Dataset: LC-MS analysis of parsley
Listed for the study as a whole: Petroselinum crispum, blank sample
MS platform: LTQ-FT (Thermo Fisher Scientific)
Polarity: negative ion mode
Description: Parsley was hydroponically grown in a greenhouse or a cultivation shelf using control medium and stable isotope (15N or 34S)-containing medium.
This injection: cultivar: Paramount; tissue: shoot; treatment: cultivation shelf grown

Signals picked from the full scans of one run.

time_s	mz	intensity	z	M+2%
585	386.939	2.7e5	-	-
585	500.920	2.2e5	-	-
586	272.959	3.4e5	1	24
595	516.897	3.4e5	1	36
595	402.917	2.8e5	1	23
595	288.936	1.3e5	1	13
598	532.875	2.1e5	1	24
642	380.844	2.1e5	1	26
642	464.805	1.9e5	1	37
642	296.882	1.3e5	-	-
644	632.727	2.6e5	-	-
644	548.766	2.4e5	1	42
644	716.688	2.0e5	1	56
644	800.651	1.9e5	1	67
644	884.611	1.3e5	1	62
644	634.725	1.3e5	1	16
656	316.844	1.6e5	-	-
656	626.646	1.3e5	-	-
656	542.686	1.3e5	-	-
663	554.723	1.3e5	-	-
670	632.727	2.8e5	-	-
670	548.766	2.5e5	-	-
670	464.805	2.2e5	-	-
670	716.688	2.1e5	-	-
670	884.611	1.7e5	-	-
670	800.650	1.6e5	1	70
670	718.686	1.4e5	-	-
677	568.747	1.5e5	-	-
679	516.776	1.6e5	-	-
679	652.708	1.5e5	-	-
681	600.737	1.5e5	-	-
681	684.698	1.3e5	-	-
694	464.805	4.3e5	1	35
694	380.843	3.5e5	1	28
694	296.882	3.1e5	-	-
694	550.764	2.2e5	-	-
696	632.727	5.3e5	1	47
696	548.766	4.7e5	-	-
696	716.688	4.7e5	1	46
696	884.611	3.7e5	1	59
